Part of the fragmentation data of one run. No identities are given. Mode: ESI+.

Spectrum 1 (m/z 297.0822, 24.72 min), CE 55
# >50%
86.088 75.946 53.075 60.945

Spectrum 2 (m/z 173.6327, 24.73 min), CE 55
# >50%
91.572 72.969 169.912 133.311 62.092

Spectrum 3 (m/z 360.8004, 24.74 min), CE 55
# >50%
100.148 197.737 253.749 79.809 79.688 223.472 74.219 65.869 225.370 64.274

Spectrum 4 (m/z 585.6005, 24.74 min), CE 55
# >50%
343.092 219.151 137.952 139.893 76.061

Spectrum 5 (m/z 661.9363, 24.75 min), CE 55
# >50%
338.350 223.967 417.461 87.924

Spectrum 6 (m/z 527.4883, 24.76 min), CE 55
# >50%
241.143 66.070 165.838 177.160 198.981

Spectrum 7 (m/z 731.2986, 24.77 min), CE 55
# >50%
539.316 404.664 177.151 478.174 327.086 523.272 218.084

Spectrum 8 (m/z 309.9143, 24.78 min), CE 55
# >50%
144.628 217.526 73.281 105.495 92.764 108.317 52.322 89.447

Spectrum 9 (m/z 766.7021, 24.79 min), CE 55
# >50%
363.119 398.061 556.283 459.441 521.563

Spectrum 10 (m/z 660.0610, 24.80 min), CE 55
# >50%
531.916 481.923 417.079 339.289

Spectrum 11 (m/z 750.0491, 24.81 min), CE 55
# >50%
223.459 76.960

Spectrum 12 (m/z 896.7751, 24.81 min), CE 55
# >50%
536.117 676.938 671.706 451.130 327.298 191.001 96.947

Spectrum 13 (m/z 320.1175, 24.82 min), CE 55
# >50%
263.060 296.718 79.082 112.152 105.062

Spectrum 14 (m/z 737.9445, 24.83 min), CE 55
# >50%
699.961 684.010 167.171 610.948 112.036 153.086

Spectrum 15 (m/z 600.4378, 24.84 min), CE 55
# >50%
542.351 507.640 152.419 82.374 96.665 78.394

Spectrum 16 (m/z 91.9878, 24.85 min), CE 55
# >50%
52.364 64.047

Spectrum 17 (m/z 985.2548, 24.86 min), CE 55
# >50%
962.924 183.553 157.865 160.791 272.438 139.375

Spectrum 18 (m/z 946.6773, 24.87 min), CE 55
# >50%
802.727 538.462 651.048 188.048 77.916

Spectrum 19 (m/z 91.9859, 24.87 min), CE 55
# >50%
88.484 51.762 73.954 73.333 62.108 80.258

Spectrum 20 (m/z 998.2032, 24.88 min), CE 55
# >50%
678.339 535.557 527.532 465.497 379.285 415.848 394.163 247.196 380.177 105.123

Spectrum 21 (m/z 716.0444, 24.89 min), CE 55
# >50%
206.456 95.582 109.105 280.503 55.480 59.238 57.050

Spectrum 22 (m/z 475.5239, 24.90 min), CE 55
# >50%
71.885 151.227 231.894 341.588 342.771 103.813 99.660 78.339 89.620 66.263

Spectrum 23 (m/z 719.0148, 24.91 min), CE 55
# >50%
467.668 95.922 352.707 325.042 306.157 221.953

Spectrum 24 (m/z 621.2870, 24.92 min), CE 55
# >50%
445.751 215.437 385.828 347.576 153.274 64.522 53.248 53.684 54.433

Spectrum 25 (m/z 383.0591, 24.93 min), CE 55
# >50%
70.666 178.317 228.522 83.820 82.728 85.421

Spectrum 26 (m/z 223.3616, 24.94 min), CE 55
# >50%
81.072 176.833 74.097 65.097 113.989

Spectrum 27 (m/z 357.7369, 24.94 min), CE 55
# >50%
86.066 61.657 291.739 78.213 68.285 79.273 77.305 68.945 84.678 172.432

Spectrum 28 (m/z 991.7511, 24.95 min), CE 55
# >50%
589.230 157.094 396.655 172.987

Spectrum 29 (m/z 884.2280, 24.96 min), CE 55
# >50%
659.638 155.859 548.019 84.944

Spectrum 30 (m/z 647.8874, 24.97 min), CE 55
# >50%
376.535 114.152 79.792 68.596 145.482 70.551 66.252 57.799 55.668 96.308

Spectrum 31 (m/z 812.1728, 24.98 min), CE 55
# >50%
468.852 112.003 221.263 165.972

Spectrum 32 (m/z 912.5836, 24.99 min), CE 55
# >50%
243.739 378.056 72.948 78.074 125.085

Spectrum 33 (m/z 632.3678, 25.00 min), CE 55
# >50%
192.702 83.824 574.725 276.541 67.537 94.486 68.928 55.043

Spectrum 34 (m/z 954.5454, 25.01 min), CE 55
# >50%
706.021 789.296 642.718 272.000 948.174 429.374 458.437 737.957

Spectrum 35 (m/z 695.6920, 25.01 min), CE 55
# >50%
373.089 489.855 409.061 194.789 399.117

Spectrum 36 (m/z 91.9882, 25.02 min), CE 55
# >50%
78.429 54.965

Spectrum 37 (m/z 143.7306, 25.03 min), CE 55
# >50%
55.715 74.117 113.114 54.185 57.571 60.288

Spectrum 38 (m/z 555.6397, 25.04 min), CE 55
# >50%
253.520 250.387 74.415 75.122 73.964 103.609 63.155 128.667 60.494 60.808

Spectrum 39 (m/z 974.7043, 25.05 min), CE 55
# >50%
294.316 815.925 711.596 440.194 831.979 941.895 942.588 955.170 351.180 78.945

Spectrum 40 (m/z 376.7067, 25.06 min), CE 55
# >50%
295.208 244.249 246.355 340.494 54.322 82.703 56.069

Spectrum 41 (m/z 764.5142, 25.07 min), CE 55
# >50%
653.229 379.748 570.659 137.119 215.992 99.109 252.996

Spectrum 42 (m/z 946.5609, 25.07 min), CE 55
# >50%
548.697 881.049 429.680 224.899

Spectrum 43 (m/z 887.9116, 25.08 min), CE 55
# >50%
269.954 181.701 159.455 116.699 62.657

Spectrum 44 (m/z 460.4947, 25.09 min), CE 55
# >50%
445.115 233.937 78.922 58.973 143.949 141.992

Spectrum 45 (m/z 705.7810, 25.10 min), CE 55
# >50%
239.249 106.649 110.746 62.530

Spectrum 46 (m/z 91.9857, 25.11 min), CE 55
# >50%
76.638 74.667 77.035 81.863

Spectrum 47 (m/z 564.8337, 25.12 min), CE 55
# >50%
302.299 356.056 202.220 60.086 51.913 54.992

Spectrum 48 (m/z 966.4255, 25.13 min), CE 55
# >50%
661.320 463.513 514.283 190.783 87.939

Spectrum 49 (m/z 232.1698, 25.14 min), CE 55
# >50%
203.000 57.388 178.775 58.442 62.179 54.090 70.064

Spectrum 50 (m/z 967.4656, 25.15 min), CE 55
# >50%
175.995 381.131 329.205 116.953 71.071

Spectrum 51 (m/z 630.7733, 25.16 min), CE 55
# >50%
311.359 565.076 294.785 227.986 310.154 51.933 62.052

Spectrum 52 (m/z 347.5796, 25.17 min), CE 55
# >50%
137.736 149.760 90.952 128.280 114.468 129.857 136.726 67.026 111.451 56.199

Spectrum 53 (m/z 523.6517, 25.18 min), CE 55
# >50%
245.157 118.836 279.326 172.170 275.080 107.859 66.031

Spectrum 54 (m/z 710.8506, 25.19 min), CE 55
# >50%
336.630 50.120 111.821 107.823 168.033 202.632

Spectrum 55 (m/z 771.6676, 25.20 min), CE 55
# >50%
648.860 103.877 290.110 338.115 72.969 128.148 76.969

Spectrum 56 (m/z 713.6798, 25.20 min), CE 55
# >50%
53.355 115.917 138.590 124.459 50.077 107.669 65.223

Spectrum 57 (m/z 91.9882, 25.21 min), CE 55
# >50%
82.230 84.211 79.069 70.401 80.110 60.007

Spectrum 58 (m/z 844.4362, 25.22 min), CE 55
# >50%
555.079 107.844 230.934 151.064 245.939

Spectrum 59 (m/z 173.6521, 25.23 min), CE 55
# >50%
82.792 85.983 73.415

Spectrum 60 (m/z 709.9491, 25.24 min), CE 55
# >50%
60.992 370.293 504.354 82.081

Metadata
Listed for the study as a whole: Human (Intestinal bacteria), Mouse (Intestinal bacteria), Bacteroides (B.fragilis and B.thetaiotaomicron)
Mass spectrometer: Thermo Q-Exactive HF
Treatment: 13C-labelled inulin tracer
Method: Fmoc-derivatization-LC-HRMS
Time: 24 h
Material: microbial cells
This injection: sample source: Human feces
Title: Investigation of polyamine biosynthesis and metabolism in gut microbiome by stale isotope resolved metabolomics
